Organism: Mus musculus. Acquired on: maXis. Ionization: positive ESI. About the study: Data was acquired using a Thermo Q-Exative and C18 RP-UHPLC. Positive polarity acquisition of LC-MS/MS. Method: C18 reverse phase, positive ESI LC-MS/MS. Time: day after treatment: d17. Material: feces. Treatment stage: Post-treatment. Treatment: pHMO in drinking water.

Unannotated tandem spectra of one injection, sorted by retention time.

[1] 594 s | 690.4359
668.4098 100; 447.2708 57; 512.2987 54; 668.7424 53; 668.0743 51; 396.7224 49; 454.2574 48; 467.2847 47; 621.3807 42; 425.2398 42; 305.1397 39; 367.1998 38; 133.0782 37; 409.2444 35; 673.0853 34; 144.0687 34; 669.0769 33; 505.3096 33

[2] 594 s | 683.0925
683.0927 100; 389.2347 2; 447.2730 2; 433.2626 1; 117.0858 1; 505.3113 1; 563.3477 1; 432.2523 1; 679.4284 1; 435.2360 1; 377.1944 1; 496.3074 1; 549.3279 1; 667.3998 1; 438.2667 1; 519.3105 1; 461.2678 1; 175.1264 1

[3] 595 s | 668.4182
668.4172 100; 447.2720 1; 389.2352 1; 505.3108 1; 439.2637 1; 381.2181 1; 117.0852 1; 108.0783 1; 433.2557 1; 313.1830 1; 477.2810 1; 459.2647 1; 563.3514 1; 468.2817 1; 375.2147 1; 417.2465 1; 497.2957 1; 380.2277 1

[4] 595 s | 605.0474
605.0465 100; 433.2611 3; 505.3087 3; 460.2755 3; 603.3781 3; 447.2733 2; 117.0841 2; 389.2332 2; 438.2666 2; 373.2070 2; 438.7628 2; 549.3352 2; 431.2632 2; 313.1789 1; 175.1292 1; 390.2318 1; 491.2959 1; 313.2032 1

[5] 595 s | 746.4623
746.4630 100; 697.7612 3; 133.0818 2; 698.1018 2; 739.4416 2; 463.2655 2; 468.7859 2; 410.2322 1; 432.2513 1; 609.3503 1; 519.3073 1; 87.0395 1; 391.2108 1; 175.1250 1; 651.3913 1; 744.6360 1; 697.4312 1; 743.4371 1

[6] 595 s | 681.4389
447.2726 100; 677.7451 97; 678.0810 96; 678.4128 69; 389.2324 63; 432.2521 60; 679.4256 59; 563.3452 58; 117.0869 55; 377.1982 55; 371.2243 54; 433.2508 54; 461.2710 52; 490.2876 52; 505.3118 51; 667.3926 47; 678.7523 46; 609.3559 44

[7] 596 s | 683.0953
683.0956 100; 447.2690 2; 374.2079 1; 679.4317 1; 389.2353 1; 117.0853 1; 563.3527 1; 609.3541 1; 505.3147 1; 519.3076 1; 435.2351 1; 403.2266 1; 133.0799 1; 577.3430 1; 490.2937 1; 432.2532 1; 313.1861 1; 461.2693 1

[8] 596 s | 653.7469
653.7450 100; 389.2327 2; 391.2158 2; 563.3544 2; 453.2770 2; 117.0856 2; 447.2730 2; 417.2440 2; 506.3134 2; 446.2617 1; 651.4102 1; 433.2567 1; 607.3796 1; 87.0403 1; 175.1290 1; 299.1721 1; 186.1151 1; 521.3077 1

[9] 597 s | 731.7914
731.7908 100; 683.4258 4; 683.1000 3; 475.2841 2; 403.2297 1; 117.0863 1; 410.7464 1; 410.2407 1; 683.7584 1; 682.7550 1; 653.3866 1; 99.0754 1; 449.2578 1; 693.4200 1; 729.4357 1; 461.2702 1; 725.4274 1; 115.0704 1

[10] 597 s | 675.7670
389.2328 100; 403.2307 98; 653.7490 93; 654.0742 71; 505.3134 68; 151.0780 68; 432.2500 67; 435.2383 63; 653.4094 63; 115.0715 61; 117.0855 57; 447.2769 57; 377.1978 55; 490.2852 52; 461.2724 51; 380.2316 50; 519.3104 46; 374.7150 45

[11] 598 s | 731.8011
731.8000 100; 683.7692 1; 366.2254 1; 682.7839 1; 683.4353 1; 233.1697 1; 117.0881 1; 709.4597 1; 403.2344 1; 725.4484 1; 535.3297 1; 490.8061 1; 389.2345 1; 621.4004 1; 712.7841 1; 157.1197 1; 447.2729 1; 446.2761 1

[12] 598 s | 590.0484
590.0471 100; 447.2813 4; 389.2410 4; 563.3632 3; 108.0815 3; 438.2701 2; 331.1966 2; 448.2823 2; 505.3234 2; 433.2685 2; 313.1911 2; 117.0866 1; 197.1093 1; 380.7385 1; 380.2339 1; 409.2473 1; 186.1131 1; 350.2115 1

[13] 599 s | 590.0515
590.0515 100; 447.2842 3; 563.3734 2; 389.2431 2; 448.2856 2; 505.3285 2; 380.2325 2; 503.3012 1; 583.3824 1; 117.0885 1; 438.7885 1; 371.2286 1; 438.2685 1; 273.1605 1; 525.8432 1; 331.1996 1; 467.2914 1; 506.3274 1

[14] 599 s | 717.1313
717.1306 100; 117.0872 2; 668.7697 2; 417.2511 2; 695.4410 1; 99.0774 1; 563.3609 1; 395.2414 1; 419.2560 1; 679.4302 1; 359.2086 1; 475.2954 1; 669.0953 1; 175.1296 1; 380.2339 1; 662.7532 1; 386.2408 1; 388.2345 1

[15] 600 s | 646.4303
505.3225 100; 331.1992 91; 417.2521 91; 380.2368 90; 409.2595 85; 389.2385 82; 117.0891 82; 388.2356 81; 446.2776 78; 405.2351 72; 562.3552 70; 347.1986 68; 446.7760 68; 447.2843 66; 467.2939 61; 359.2175 60; 621.4063 59; 467.8035 56

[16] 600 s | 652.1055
447.2803 100; 389.2439 83; 563.3655 65; 621.4028 60; 505.3234 57; 533.3349 51; 313.1911 45; 446.2761 45; 388.2348 44; 380.2364 42; 371.2285 39; 620.3971 39; 417.2508 38; 438.2756 36; 637.4007 33; 504.3164 32; 317.1860 32; 117.0876 32

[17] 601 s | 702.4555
702.4550 100; 654.0900 3; 653.7604 2; 653.4244 2; 117.0871 2; 579.3500 2; 682.7742 1; 505.3226 1; 654.4281 1; 511.3229 1; 99.0778 1; 475.7941 1; 366.2202 1; 535.3291 1; 699.2005 1; 475.2956 1; 419.2459 1; 699.4668 1

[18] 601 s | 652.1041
621.4072 100; 117.0874 99; 389.2404 95; 313.1877 92; 563.3639 92; 649.0809 77; 417.2527 77; 648.4072 76; 447.2841 75; 371.2294 75; 405.2387 70; 649.4071 70; 347.1956 68; 505.3206 67; 648.7468 65; 133.0825 65; 438.2799 64; 331.1966 58

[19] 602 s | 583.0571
447.2844 100; 409.2568 98; 389.2430 87; 380.2349 85; 117.0875 57; 467.2955 54; 525.3410 37; 313.1914 36; 438.2772 32; 409.7579 32; 496.3214 30; 505.3243 30; 351.2170 29; 458.2986 29; 445.2699 29; 429.2704 28; 496.8204 27; 342.2116 27

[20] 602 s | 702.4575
702.4574 100; 490.3019 2; 117.0881 2; 654.0903 1; 505.3228 1; 377.2035 1; 424.2620 1; 468.2956 1; 439.2664 1; 151.0777 1; 389.2379 1; 186.1199 1; 380.2354 1; 402.2520 1; 653.4180 1; 449.2640 1; 432.2637 1; 519.3214 1

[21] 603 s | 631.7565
424.2605 100; 395.2431 93; 419.2505 88; 453.2830 79; 395.7436 72; 438.2803 61; 447.2851 55; 389.2422 52; 117.0879 52; 518.3246 52; 477.2917 49; 409.2612 47; 115.0709 47; 371.2331 43; 467.2992 42; 380.2398 41; 621.4081 40; 482.8073 36

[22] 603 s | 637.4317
447.2852 100; 621.4061 87; 117.0878 84; 634.8959 83; 419.2534 78; 389.2428 78; 635.4050 63; 331.2019 62; 505.3249 59; 438.2784 48; 157.1048 46; 467.2940 45; 482.3029 45; 453.7822 43; 395.2398 41; 366.2268 41; 453.2819 41; 477.2950 37

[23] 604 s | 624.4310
624.4299 100; 622.0396 9; 380.2473 2; 433.2806 2; 447.3033 2; 563.3781 2; 540.0107 2; 117.0906 2; 477.9952 2; 489.3295 2; 496.3333 1; 438.2951 1; 505.3467 1; 99.0835 1; 371.2463 1; 233.1788 1; 375.2421 1; 607.4077 1

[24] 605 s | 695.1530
447.2998 100; 403.2522 92; 117.0910 86; 133.0882 79; 409.2721 77; 374.2361 72; 490.3188 72; 461.2960 71; 639.1076 69; 439.2846 67; 389.2557 64; 351.2234 61; 435.2617 61; 672.7977 60; 548.3518 60; 151.0868 59; 377.2199 58; 432.2716 57

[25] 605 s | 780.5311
780.5309 100; 732.1615 4; 731.8334 3; 177.1133 3; 702.8158 3; 723.4866 2; 173.0999 2; 731.4983 2; 732.5140 2; 716.8342 2; 468.2929 2; 717.4860 2; 461.2854 2; 483.3297 2; 374.2393 2; 117.0937 2; 518.3409 2; 418.2626 2

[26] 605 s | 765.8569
765.8574 100; 717.1533 6; 717.4939 5; 716.8203 4; 687.4671 3; 687.7990 3; 717.8280 3; 439.2837 2; 395.2562 2; 115.0806 2; 233.1809 2; 702.1476 2; 352.2168 2; 374.2299 2; 511.3385 2; 363.2075 2; 711.8188 2; 117.0927 2

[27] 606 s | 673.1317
673.1309 100; 671.4455 3; 505.3408 3; 115.0755 2; 463.2991 2; 624.4340 2; 563.3926 2; 233.1777 2; 431.2833 2; 446.2933 2; 607.4086 2; 333.1963 2; 380.2594 2; 389.2514 2; 475.3136 2; 447.2991 2; 477.3137 2; 359.2321 2

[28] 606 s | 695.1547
672.7953 100; 403.2543 96; 673.1269 92; 377.2209 92; 432.2774 88; 461.2969 85; 319.1745 84; 374.2351 83; 548.3568 76; 490.3219 72; 389.2599 66; 447.2997 63; 117.0920 62; 505.3468 61; 345.2098 60; 519.3405 60; 342.2197 59; 491.3237 58

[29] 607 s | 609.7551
609.7532 100; 447.2988 5; 117.0918 3; 438.2896 3; 563.3836 2; 389.2546 2; 467.3102 2; 409.7721 2; 331.2138 2; 505.3415 2; 409.2727 2; 433.2813 1; 87.0478 1; 438.7997 1; 351.2285 1; 380.7537 1; 561.3708 1; 487.3285 1

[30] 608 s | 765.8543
765.8557 100; 467.3122 3; 702.1411 3; 687.8118 3; 409.2724 2; 175.1460 2; 717.8160 2; 391.2365 2; 363.2035 2; 717.1554 2; 702.4797 2; 505.3349 2; 672.7913 2; 115.0820 2; 166.0919 2; 197.1183 2; 491.3271 2; 289.1813 2

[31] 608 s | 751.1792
751.1799 100; 702.8112 3; 702.4838 2; 703.1474 2; 99.0806 1; 688.1445 1; 453.2956 1; 493.3034 1; 702.1436 1; 403.2500 1; 490.3214 1; 707.9641 1; 665.4532 1; 439.2849 1; 673.1201 1; 391.2400 1; 87.0450 1; 749.5111 1

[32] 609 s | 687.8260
687.8267 100; 117.0960 2; 410.2753 1; 391.2446 1; 439.7990 1; 621.4449 1; 409.2836 1; 447.3153 1; 468.3207 1; 679.4894 1; 389.2677 1; 381.2492 1; 331.2249 1; 439.2929 1; 352.2309 1; 681.4704 1; 505.3554 1; 563.3997 1

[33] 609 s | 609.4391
609.4388 100; 447.3143 2; 389.2680 2; 563.3978 2; 505.3567 2; 175.1403 1; 117.0958 1; 409.2839 1; 331.2239 1; 438.3064 1; 496.3548 1; 583.4212 1; 380.7566 1; 313.2130 1; 496.8547 1; 574.4100 1; 273.1770 1; 506.3583 1

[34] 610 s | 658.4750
658.4724 100; 117.0960 4; 447.3097 2; 424.2932 2; 389.2675 2; 505.3565 2; 419.2807 2; 609.7765 2; 313.2108 2; 433.3017 1; 395.2658 1; 115.0809 1; 380.2585 1; 482.3345 1; 563.4013 1; 351.2399 1; 366.2489 1; 496.3449 1

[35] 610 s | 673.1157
673.1163 100; 447.2871 2; 389.2486 1; 446.2778 1; 417.2618 1; 505.3290 1; 388.2411 1; 563.3708 1; 475.3019 1; 503.3097 1; 504.3233 1; 347.2042 1; 521.3248 1; 351.2196 1; 533.3442 1; 671.4228 1; 446.7817 1; 525.3364 1

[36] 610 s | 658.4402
658.4392 100; 389.2484 2; 505.3333 2; 117.0897 2; 424.2681 2; 366.2222 2; 447.2882 2; 621.4126 2; 563.3760 2; 409.2623 1; 651.4244 1; 511.3257 1; 108.0861 1; 186.1217 1; 482.3061 1; 233.1761 1; 497.3276 1; 477.3017 1

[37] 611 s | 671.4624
389.2475 100; 447.2877 80; 621.4182 77; 405.2411 71; 563.3740 66; 463.2794 62; 419.2593 59; 359.2187 58; 409.2660 55; 117.0900 54; 446.2819 51; 668.1109 51; 668.7716 51; 475.8025 50; 467.3047 49; 533.8396 47; 525.3431 47; 433.2704 46

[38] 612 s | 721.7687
721.7674 100; 673.0706 4; 673.4048 3; 672.7358 3; 673.7511 2; 482.2747 2; 347.1778 2; 117.0805 2; 405.2149 1; 463.2534 1; 359.2013 1; 352.1836 1; 467.2735 1; 489.2825 1; 435.2236 1; 419.2331 1; 452.2502 1; 674.0764 1

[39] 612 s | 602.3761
447.2606 100; 389.2245 86; 351.2017 75; 438.2576 71; 409.7411 67; 409.2369 65; 496.2905 61; 380.2197 56; 438.7603 52; 563.3364 52; 371.2161 49; 505.2958 49; 117.0820 48; 331.1847 47; 186.1129 47; 467.2756 46; 313.1768 28; 525.3116 27

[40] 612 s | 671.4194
668.0649 100; 117.0825 100; 505.2950 97; 447.2610 94; 668.3987 93; 389.2215 89; 388.2140 87; 417.2332 80; 409.2380 73; 463.2554 72; 579.3343 67; 621.3764 67; 351.1989 61; 347.1821 60; 504.2921 59; 313.1791 52; 405.2145 52; 446.2523 51

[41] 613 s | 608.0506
447.2606 100; 605.5970 81; 389.2259 60; 438.2527 58; 409.2390 57; 605.3615 57; 505.2992 49; 606.1051 48; 605.8543 41; 606.3509 40; 563.3346 40; 525.3118 39; 496.2911 34; 313.1791 32; 380.7232 31; 371.2158 31; 380.2193 30; 467.2779 30

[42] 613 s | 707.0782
707.0785 100; 658.3834 7; 658.7129 4; 658.0476 4; 659.0566 3; 108.0739 2; 87.0359 2; 117.0799 2; 447.2454 2; 540.2979 2; 593.3347 2; 366.1982 2; 424.2313 2; 115.0635 2; 446.2486 2; 433.2370 1; 201.1052 1; 409.7254 1

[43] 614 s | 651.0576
447.2512 100; 409.2281 84; 453.2515 78; 389.2198 77; 409.7296 72; 482.2680 68; 117.0791 67; 424.2344 65; 402.2239 65; 357.1956 62; 419.2227 62; 366.1961 57; 380.2137 56; 467.2725 55; 477.2572 54; 593.3284 51; 496.2813 50; 453.7536 49

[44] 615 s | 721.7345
721.7341 100; 389.2047 2; 447.2396 1; 117.0759 1; 621.3503 1; 133.0694 1; 409.2189 1; 380.1987 1; 563.3124 1; 403.2005 1; 461.2339 1; 432.2212 1; 432.7171 1; 157.1037 1; 331.1685 1; 497.7544 1; 115.0613 1; 519.2684 1

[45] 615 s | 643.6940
643.6938 100; 433.2306 2; 389.2014 2; 447.2382 2; 380.2007 2; 431.2294 2; 438.2366 2; 621.3514 2; 505.2762 1; 402.2119 1; 87.0335 1; 518.2706 1; 157.0993 1; 489.2546 1; 373.1940 1; 496.7745 1; 117.0780 1; 375.1985 1

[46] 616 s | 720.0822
717.0599 100; 716.3874 90; 716.7216 58; 438.2348 57; 548.7903 57; 389.2065 56; 673.0374 56; 717.3901 56; 672.7059 53; 447.2438 50; 490.2565 48; 496.2714 47; 563.3094 47; 403.1975 46; 374.1857 44; 461.2422 43; 435.2025 42; 673.3725 39

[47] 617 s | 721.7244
721.7250 100; 447.2379 2; 117.0748 2; 461.2271 2; 679.3719 1; 467.2467 1; 233.1420 1; 403.1967 1; 505.2662 1; 389.2000 1; 525.2778 1; 577.2966 1; 377.1669 1; 607.3223 1; 380.7016 1; 519.2689 1; 665.3480 1; 490.2462 1

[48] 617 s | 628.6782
628.6772 100; 409.2123 5; 447.2327 4; 117.0749 3; 505.2678 2; 563.3000 2; 621.3436 2; 389.2026 2; 496.2617 2; 445.2216 2; 99.0661 2; 331.1677 2; 438.2219 2; 545.2937 2; 313.1539 2; 622.3430 2; 408.2034 2; 433.2253 2

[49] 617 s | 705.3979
621.3352 100; 702.3748 98; 389.1998 96; 439.2193 92; 410.1973 86; 658.3558 83; 526.2747 79; 468.2405 76; 658.0253 75; 447.2365 74; 563.2998 72; 409.2096 72; 505.2682 68; 380.1951 68; 497.2556 67; 388.1962 67; 701.7089 65; 679.3668 61

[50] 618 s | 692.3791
692.3795 100; 389.2005 2; 525.2821 1; 505.2705 1; 563.3086 1; 679.3741 1; 431.2253 1; 643.3490 1; 644.0176 1; 446.2285 1; 117.0747 1; 417.2132 1; 482.7486 1; 447.2339 1; 186.1003 1; 637.3347 1; 380.1940 1; 491.2548 1

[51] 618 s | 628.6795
628.6785 100; 389.2004 4; 438.2328 3; 447.2337 3; 505.2728 2; 467.2429 2; 409.2171 2; 563.3051 2; 351.1801 2; 108.0696 2; 621.3384 2; 380.1931 1; 564.3052 1; 115.0604 1; 496.2682 1; 622.3394 1; 117.0752 1; 409.7180 1

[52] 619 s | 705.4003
702.0404 100; 447.2374 95; 701.7128 95; 702.3762 90; 679.3727 83; 468.2394 72; 410.2075 71; 117.0757 67; 621.3402 65; 496.2669 63; 555.2879 62; 439.2184 59; 233.1473 58; 391.1787 56; 410.7012 54; 563.3039 53; 658.0228 52; 389.2024 51

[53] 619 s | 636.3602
447.2345 100; 433.2236 98; 467.2491 91; 460.2368 91; 431.7263 85; 496.2637 84; 518.2756 82; 431.2229 80; 402.2037 79; 389.2016 79; 117.0752 73; 175.1128 69; 373.1907 68; 438.2270 67; 563.3053 66; 380.1938 64; 380.6996 60; 409.2178 59

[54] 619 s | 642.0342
489.2573 100; 621.3399 98; 389.2031 96; 433.2187 93; 447.2387 92; 505.2703 91; 431.2250 77; 607.3224 73; 375.1866 66; 491.2505 66; 373.1870 65; 549.2922 65; 117.0768 62; 432.2202 59; 563.3027 56; 331.1646 56; 402.2092 51; 233.1454 47

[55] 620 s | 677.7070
677.7068 100; 629.0153 3; 675.1115 3; 621.3359 2; 99.0659 2; 453.2395 2; 658.0361 2; 482.2567 2; 675.3619 2; 137.0894 2; 438.2345 2; 675.6020 2; 108.0732 2; 255.1229 2; 409.2153 2; 115.0584 1; 186.0992 1; 593.3112 1

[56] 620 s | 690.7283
643.3559 100; 505.2713 89; 447.2351 86; 643.6888 79; 504.2581 60; 621.3405 54; 679.3755 53; 380.1998 51; 453.2354 49; 117.0765 48; 433.2222 47; 644.0236 47; 563.3039 44; 637.3304 43; 446.2286 41; 417.2131 40; 644.3504 39; 389.1998 39

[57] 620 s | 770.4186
770.4200 100; 722.0577 4; 692.3840 3; 692.0471 3; 721.3970 3; 389.1999 3; 721.7264 3; 693.0481 2; 722.3950 2; 144.0589 2; 722.7444 2; 447.2316 2; 706.7238 2; 679.3602 2; 206.1145 2; 438.2321 2; 540.8110 2; 157.1020 2

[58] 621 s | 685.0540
388.1945 100; 438.2345 99; 389.1982 85; 417.2140 84; 446.2283 83; 359.1750 78; 475.2461 70; 405.1949 68; 505.2664 63; 409.2114 61; 380.1955 60; 629.0180 60; 467.2488 59; 438.7312 57; 475.7522 57; 453.2298 56; 447.2361 55; 117.0754 55

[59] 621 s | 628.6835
628.6839 100; 447.2398 2; 621.3427 2; 389.2037 2; 505.2741 2; 563.3081 1; 409.2186 1; 380.1972 1; 467.2478 1; 313.1602 1; 438.2338 1; 496.2692 1; 506.2746 1; 371.1917 1; 622.3433 1; 351.1822 1; 409.7165 1; 331.1682 1

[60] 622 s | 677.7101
677.7104 100; 447.2374 2; 482.2534 1; 409.2152 1; 621.3482 1; 563.3105 1; 453.2338 1; 419.2095 1; 438.2265 1; 675.1190 1; 371.1963 1; 629.3525 1; 629.0184 1; 366.1842 1; 467.2510 1; 505.2760 1; 373.1935 1; 409.7188 1

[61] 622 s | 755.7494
755.7504 100; 707.3907 3; 706.7238 3; 707.0527 2; 707.7285 2; 482.2511 2; 475.2535 1; 447.2393 1; 692.0502 1; 701.3867 1; 157.1039 1; 541.2852 1; 233.1490 1; 739.3947 1; 679.3680 1; 367.1749 1; 677.3740 1; 711.3698 1

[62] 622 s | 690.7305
505.2701 100; 447.2404 80; 687.7151 77; 621.3442 65; 446.2311 56; 637.3371 55; 409.2167 54; 687.3742 53; 643.3536 52; 389.2055 51; 475.2470 46; 347.1619 45; 643.6920 44; 417.2125 44; 475.7463 43; 438.2360 42; 504.2645 42; 563.3093 40

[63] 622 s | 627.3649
447.2388 100; 621.3412 88; 563.3052 74; 389.2041 69; 505.2721 61; 467.2499 58; 438.2315 56; 380.1999 51; 117.0760 50; 313.1616 40; 496.2673 38; 351.1814 38; 622.3450 36; 438.7343 36; 503.2518 34; 467.7548 33; 331.1714 33; 175.1118 31

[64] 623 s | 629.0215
629.0215 100; 389.2058 2; 447.2396 2; 505.2752 2; 467.2525 2; 409.2179 1; 117.0762 1; 563.3117 1; 621.3471 1; 380.2008 1; 313.1599 1; 438.2354 1; 371.2005 1; 554.3110 1; 496.2755 1; 438.7429 1; 525.2863 1; 331.1733 1

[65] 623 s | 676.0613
628.6880 100; 629.0210 90; 389.2050 69; 621.3459 64; 424.2227 57; 419.2119 56; 482.2597 54; 629.3525 54; 395.2056 53; 505.2807 52; 535.2866 52; 447.2400 51; 453.2415 49; 117.0764 42; 467.2517 41; 424.7253 39; 366.1882 36; 563.3120 36

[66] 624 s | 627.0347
447.2401 100; 505.2773 96; 467.2517 83; 621.3457 81; 389.2062 76; 409.2181 73; 438.2381 63; 313.1631 58; 496.2721 53; 331.1674 47; 117.0759 45; 525.2892 45; 175.1103 43; 351.1859 43; 563.3145 42; 186.1021 41; 380.2018 39; 564.3142 35

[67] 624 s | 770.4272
770.4287 100; 726.4028 8; 726.7377 5; 737.4130 3; 409.2162 3; 726.0682 3; 727.4003 3; 418.2095 3; 195.0877 3; 692.0531 3; 563.3026 2; 677.7101 2; 496.2746 2; 678.0385 2; 117.0794 2; 622.3380 2; 547.7772 2; 677.3784 2

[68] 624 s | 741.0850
741.0863 100; 692.3881 3; 117.0794 2; 693.0615 2; 677.7137 1; 692.7250 1; 526.2842 1; 446.2332 1; 491.2649 1; 467.2581 1; 737.4283 1; 677.3787 1; 665.3783 1; 505.2739 1; 447.2446 1; 548.2927 1; 723.3978 1; 461.2396 1

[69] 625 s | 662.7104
662.7090 100; 621.3490 4; 175.1119 4; 447.2395 3; 607.3364 3; 433.2245 3; 460.2585 2; 389.2091 2; 117.0770 2; 375.1971 2; 380.2070 2; 525.2859 2; 390.2121 2; 101.0493 2; 158.9472 2; 88.0395 2; 605.3446 2; 659.3670 2

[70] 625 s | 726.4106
726.4110 100; 677.7173 5; 678.0500 5; 677.3832 4; 678.3811 4; 706.7328 3; 678.7162 2; 405.1976 2; 709.3973 2; 569.8040 1; 431.2274 1; 371.1982 1; 555.7932 1; 343.1683 1; 593.3218 1; 707.0615 1; 511.2804 1; 347.1656 1

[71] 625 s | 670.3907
482.7626 100; 453.2402 94; 395.2090 94; 467.2592 88; 438.2384 74; 424.2242 73; 447.2453 73; 419.2168 73; 482.2578 72; 409.2177 64; 424.7290 61; 389.2077 60; 496.2805 56; 361.1850 55; 366.1916 52; 175.1126 51; 505.2753 49; 629.0272 49

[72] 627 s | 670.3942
447.2457 100; 337.1750 73; 453.2485 68; 419.2192 59; 366.1911 57; 467.7617 57; 511.2791 56; 395.2103 53; 409.2254 51; 648.3698 48; 373.1972 48; 115.0626 47; 366.6936 46; 518.2818 46; 402.2184 45; 554.3077 43; 540.8058 42; 389.2110 41

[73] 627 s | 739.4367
735.7473 100; 736.0787 86; 736.4088 81; 737.4194 73; 432.2263 71; 389.2129 71; 403.2076 69; 461.2421 67; 692.3900 67; 447.2442 63; 377.1733 57; 490.2651 54; 380.2010 53; 467.2621 48; 664.3782 48; 505.2752 48; 375.1958 48; 736.7574 47

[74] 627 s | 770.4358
770.4380 100; 726.0810 67; 726.4141 57; 726.7488 38; 727.0815 26; 711.3970 18; 727.4123 11; 711.7450 10; 712.3973 9; 677.7189 9; 677.3881 7; 712.0813 6; 740.7661 6; 467.2713 6; 735.6886 6; 447.2212 6; 692.4007 5; 505.2598 5
